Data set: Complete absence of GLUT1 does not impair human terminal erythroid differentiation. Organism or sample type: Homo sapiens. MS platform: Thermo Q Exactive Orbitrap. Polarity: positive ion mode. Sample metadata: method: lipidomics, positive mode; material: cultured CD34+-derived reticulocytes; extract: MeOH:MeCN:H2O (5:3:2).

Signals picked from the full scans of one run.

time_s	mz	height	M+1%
185	438.3791	4.2e4	-
186	872.6488	1.2e5	-
186	857.6492	7.0e4	-
186	260.1536	6.8e4	-
187	611.5394	1.1e5	-
189	804.5872	1.4e5	-
189	218.0700	4.9e4	-
189	372.3199	3.9e4	-
189	238.0611	3.4e4	-
190	279.1480	8.6e4	-
190	273.1672	6.8e4	-
190	218.1065	4.2e4	-
190	155.9954	4.2e4	-
190	279.1846	4.2e4	-
190	838.5615	3.8e4	-
190	245.1399	3.4e4	-
191	803.5732	9.2e4	-
191	217.1048	8.1e4	-
191	261.1309	6.2e4	-
191	200.0958	4.7e4	-
191	161.0660	3.5e4	-
193	788.6711	9.4e4	-
193	205.1104	6.2e4	-
193	176.9832	3.4e4	-
193	201.0024	2.8e4	-
193	198.0803	2.3e4	-
194	840.7014	7.6e4	-
194	177.0436	4.2e4	-
194	177.0800	3.2e4	-
194	172.9758	2.9e4	-
195	780.5507	4.8e4	-
195	197.0221	3.8e4	-
195	247.1138	3.7e4	-
195	219.1271	3.4e4	-
195	202.9738	2.6e4	-
196	203.0340	4.4e4	-
196	201.9757	3.0e4	-
196	175.9854	2.4e4	-
198	878.6987	1.3e5	-
198	263.0917	5.5e4	-
198	220.0943	3.3e4	-
198	180.0454	3.1e4	-
199	484.1559	6.4e4	-
199	466.1454	3.9e4	-
199	202.9943	2.2e4	-
200	244.0606	4.8e4	-
200	221.2224	4.6e4	-
200	297.0826	2.9e4	-
200	140.9958	2.8e4	-
200	500.1296	2.7e4	-
200	203.0878	2.2e4	-
200	1118.2427	2.2e4	-
200	225.1851	2.0e4	-
200	237.2215	1.9e4	-
202	261.0882	3.7e4	-
202	182.0222	3.3e4	-
202	457.1372	3.2e4	-
202	257.2113	2.0e4	-
203	145.1336	2.6e4	-
203	703.2148	1.9e4	-
204	601.4871	6.2e4	46
204	236.0727	3.1e4	-
204	175.9547	2.8e4	-
204	526.2032	2.0e4	-
206	980.2785	4.5e4	89
206	178.1228	2.2e4	-
207	264.2732	2.2e4	-
207	224.0261	2.2e4	-
208	153.1024	2.4e4	-
208	240.1093	2.2e4	-
210	415.1520	1.2e5	24
210	423.2141	8.6e4	30
210	216.9814	4.0e4	-
211	453.2247	3.1e4	-
212	660.6144	7.7e4	51
212	441.1889	3.6e4	-
212	675.6330	2.7e4	-
212	315.1802	2.3e4	-
213	489.2249	1.4e5	34
213	483.2720	1.2e5	-
213	397.1412	9.0e4	-
213	727.6815	5.5e4	68
213	204.9952	3.3e4	-
213	236.0123	2.6e4	-
213	213.1851	2.2e4	-
213	675.5432	2.0e4	-
215	363.1567	4.3e4	-
215	471.2142	4.1e4	-
216	239.2007	2.4e4	-
216	423.1778	2.2e4	-
216	172.0969	2.0e4	-
217	674.6300	5.5e4	-
217	531.2725	3.1e4	-
217	399.2272	2.2e4	-
219	382.1709	6.2e4	-
219	499.2459	2.7e4	-
219	804.5506	2.4e4	-
220	546.9556	2.6e4	-
220	804.7107	2.5e4	-
221	769.6737	6.8e4	64
221	530.9818	3.3e4	-
223	457.1987	5.7e4	-
223	559.4935	5.6e4	-
223	768.5895	3.7e4	-
223	253.2162	3.2e4	-
223	155.0468	2.3e4	-
223	502.3740	2.2e4	-
224	492.4049	1.0e5	-
224	261.1485	3.2e4	-
224	165.1275	2.9e4	-
224	225.1850	2.9e4	-
224	812.6090	2.7e4	-
224	734.5686	2.6e4	-
224	353.3415	2.6e4	-
224	464.3735	2.5e4	-
224	425.3631	2.4e4	-
225	192.0736	5.3e4	-
225	257.1682	3.3e4	-
225	796.6183	2.9e4	-
225	179.1431	2.8e4	-
227	179.1067	6.7e4	-
227	391.3051	2.5e4	-
228	180.1383	2.5e4	-
229	283.1540	4.6e4	-
229	253.1799	3.7e4	-
229	281.1747	3.5e4	-
229	227.1641	3.2e4	-
229	149.1325	2.5e4	-
229	259.1904	2.4e4	-
230	284.9724	1.3e5	-
230	167.1068	6.4e4	-
230	209.1536	4.8e4	-
230	221.1173	4.7e4	-
230	251.0469	3.6e4	-
230	281.2475	3.5e4	-
230	255.1228	3.1e4	-
230	339.1802	3.1e4	-
230	219.1745	3.0e4	-
230	327.1802	2.9e4	-
230	215.1643	2.9e4	-
230	218.9433	2.9e4	-
230	270.1701	2.6e4	-
230	424.3635	2.6e4	-
230	147.1168	2.5e4	-
230	212.1645	2.5e4	-
230	316.2122	2.5e4	-
232	268.9984	1.4e5	-
232	290.1598	9.9e4	-
232	184.1697	9.2e4	-
232	299.1642	9.0e4	-
232	479.3927	8.7e4	-
232	171.1016	7.1e4	-
232	163.0754	6.7e4	-
232	300.9463	6.0e4	-
232	198.1489	5.7e4	-
232	186.9956	5.3e4	-
232	448.9786	5.1e4	-
232	325.2010	5.1e4	-
232	202.9693	5.1e4	-
232	213.1122	4.3e4	-
232	415.2112	4.2e4	-
232	223.0967	4.0e4	-
232	136.9402	3.9e4	-
232	187.0965	3.7e4	-
232	464.9526	3.5e4	-
232	226.1802	3.5e4	-
232	387.1805	3.3e4	-
232	271.1540	3.3e4	-
232	151.0754	3.3e4	-
232	243.1233	3.2e4	-
232	288.2534	3.1e4	-
232	433.0048	3.0e4	-
232	177.0911	3.0e4	-
232	323.1852	3.0e4	-
232	235.1328	3.0e4	-
232	211.0965	2.9e4	-
232	309.1696	2.7e4	-
232	366.9756	2.7e4	-
232	321.2058	2.7e4	-
232	172.0968	2.5e4	-
232	401.1594	2.5e4	-
232	193.1588	2.3e4	-
232	244.1544	2.2e4	-
233	169.0860	1.4e5	-
233	170.1540	1.1e5	-
233	225.1962	9.2e4	-
233	173.0962	8.3e4	-
233	334.1860	8.0e4	-
233	211.1329	7.2e4	-
233	136.1121	6.0e4	-
233	210.0842	5.8e4	-
233	141.0910	5.6e4	-
233	213.1486	5.1e4	-
233	165.0911	4.8e4	-
233	175.1118	4.8e4	-
233	139.1118	4.7e4	-
233	195.1018	4.5e4	-
233	220.1696	4.4e4	-
233	201.1122	4.3e4	-
233	199.0965	4.3e4	-
233	255.1592	4.2e4	-
233	299.2582	4.2e4	-
233	182.1905	4.0e4	-
233	538.3169	3.9e4	-
233	186.1125	3.8e4	-
233	285.1697	3.8e4	-
233	493.4081	3.7e4	-
233	239.1642	3.6e4	-
233	295.2269	3.6e4	-
233	219.1383	3.5e4	-
233	306.1548	3.5e4	-
233	221.1537	3.3e4	-
233	260.1486	3.2e4	-
233	163.1482	3.1e4	-
233	277.1800	2.9e4	-
233	207.1017	2.6e4	-
233	213.1849	2.5e4	-
233	320.1704	2.5e4	-
233	158.1176	2.3e4	-
233	173.1173	2.3e4	-
233	236.1644	2.3e4	-
233	327.0083	2.2e4	-
234	486.2759	7.4e4	-
234	183.0782	7.1e4	-
234	394.1798	6.2e4	-
234	229.1436	6.0e4	-
234	433.3313	4.5e4	-
234	241.1435	4.2e4	-
234	493.2585	3.9e4	-
234	468.2648	3.7e4	-
234	313.1643	3.3e4	-
234	315.1804	3.3e4	-
234	149.0962	3.3e4	-
234	263.1640	2.8e4	-
234	208.1333	2.5e4	-
234	252.1595	2.4e4	-
234	199.1805	2.4e4	-
236	341.1749	1.1e5	23
236	139.0754	7.0e4	-
236	227.1278	7.0e4	-
236	181.1224	6.5e4	-
236	215.1280	5.3e4	-
236	136.0839	4.4e4	-
236	225.1485	4.2e4	-
236	316.1756	2.6e4	-
236	211.1692	2.6e4	-
236	313.2373	2.4e4	-
236	254.1387	2.2e4	-
236	309.2271	2.2e4	-
237	357.2788	6.3e4	-
237	462.2935	4.6e4	-
237	253.1435	4.4e4	-
237	341.1960	4.3e4	-
237	432.2459	3.5e4	-
237	332.2067	2.8e4	-
237	546.3999	2.7e4	-
238	396.2285	1.3e5	-
238	419.2261	8.6e4	-
238	412.1882	8.3e4	-
238	642.3424	8.2e4	-
238	438.2754	7.3e4	-
238	177.1274	4.5e4	-
238	181.0860	4.5e4	-
238	274.1649	4.3e4	-
238	301.1648	3.3e4	-
238	299.1495	3.3e4	-
238	454.2357	2.9e4	-
238	282.2791	2.8e4	-
238	213.1596	2.6e4	-
238	194.1540	2.4e4	-
238	285.2060	2.3e4	-
238	240.1230	2.2e4	-
238	268.1543	2.1e4	-
240	376.2317	4.4e4	-
240	418.2461	3.5e4	-
240	227.0833	3.4e4	-
240	242.1387	3.2e4	-
240	295.1540	2.9e4	-
240	346.1860	2.7e4	-
240	528.3223	2.4e4	-
240	679.3672	2.4e4	-
240	161.1325	2.4e4	-
241	478.2807	9.0e4	-
241	413.2319	4.4e4	-
241	502.2354	3.0e4	-
241	316.2120	2.7e4	-
241	198.1126	2.4e4	-
242	348.2016	4.4e4	-
242	575.3199	4.0e4	-
242	300.1806	2.2e4	-
242	283.2267	2.2e4	-
244	461.2896	1.5e5	-
244	660.3530	8.6e4	45
244	720.4101	4.5e4	-
244	450.2486	4.1e4	-
244	269.1384	3.7e4	-
244	169.1224	3.5e4	-
244	734.3895	3.3e4	-
244	414.1852	2.6e4	-
244	229.1072	2.5e4	-
244	286.1650	2.0e4	-
245	239.2248	8.0e4	-
245	326.3781	3.1e4	-
245	241.1071	2.5e4	-
245	376.1867	2.5e4	-
245	394.3474	2.4e4	-
246	267.1592	6.7e4	-
246	277.2162	2.4e4	-
246	570.4562	2.3e4	-
247	284.1858	4.3e4	-
247	257.1388	3.6e4	-
247	267.1717	3.4e4	-
247	410.3259	3.2e4	-
247	320.2069	2.4e4	-
247	283.1172	2.4e4	-
249	467.2434	3.1e4	-
249	383.2213	2.6e4	-
249	236.1645	2.3e4	-
250	208.1180	7.0e4	-
250	193.1224	6.0e4	-
250	526.2813	3.9e4	-
250	353.3414	2.5e4	-
251	480.3226	5.6e4	-
251	205.0037	5.3e4	-
251	254.1751	2.5e4	-
251	194.1541	2.5e4	-
251	404.2280	2.3e4	-
251	396.1749	2.3e4	-
251	259.1904	2.3e4	-
251	401.1592	2.1e4	-
253	195.1380	6.3e4	-
253	490.3166	5.3e4	-
253	198.1853	4.5e4	-
253	248.0348	3.8e4	-
253	267.1955	3.3e4	-
253	167.0704	3.2e4	-
253	399.2493	2.9e4	-
253	189.0910	2.8e4	-
253	155.0703	2.8e4	-
253	283.1903	2.6e4	-
253	132.1433	2.5e4	-
253	252.1312	2.4e4	-
253	337.2737	2.0e4	-
253	294.2066	2.0e4	-
254	431.2428	1.6e5	-
254	183.1017	1.0e5	-
254	161.0961	8.4e4	-
254	149.0598	5.4e4	-
254	147.1573	3.8e4	-
254	205.1224	3.1e4	-
254	358.2203	2.5e4	-
255	181.1700	4.0e4	-
255	392.2282	3.8e4	-
255	225.1126	3.4e4	-
255	271.1904	3.0e4	-
255	250.1438	2.9e4	-
255	430.2436	2.9e4	-
255	531.2724	2.6e4	-
255	329.1592	2.5e4	-
255	237.0407	2.5e4	-
255	263.2370	2.5e4	-
255	182.1177	2.4e4	-
255	309.2271	2.1e4	-
257	318.1912	5.2e4	-
257	505.1985	4.2e4	-
257	401.2319	3.3e4	-
257	200.1282	3.2e4	-
257	257.2111	3.0e4	-
257	287.1489	2.6e4	-
257	265.2163	2.6e4	-
257	293.2109	2.4e4	-
257	484.3843	2.3e4	-
257	191.1431	2.2e4	-
258	391.3051	2.6e4	-
258	244.1543	2.4e4	-
259	209.2012	8.2e4	-
259	422.2536	2.5e4	-
260	379.1306	3.5e4	-
260	439.1883	3.4e4	-
260	499.2459	3.2e4	-
260	314.1468	2.9e4	-
260	195.1857	2.9e4	-
260	139.0390	2.5e4	-
260	213.1849	2.3e4	-
260	364.1968	2.0e4	-
262	430.2590	6.5e4	-
262	311.2945	3.4e4	-
262	416.1555	3.4e4	-
262	281.1383	3.3e4	-
262	332.1703	3.2e4	-
262	468.3901	2.9e4	-
263	209.1279	3.1e4	-
263	374.2173	3.1e4	-
263	180.1383	2.8e4	-
264	505.0828	2.8e4	-
264	252.0198	2.3e4	-
267	216.1232	2.9e4	-
267	213.1596	2.5e4	-
267	204.1137	2.3e4	-
268	212.0373	1.1e5	-
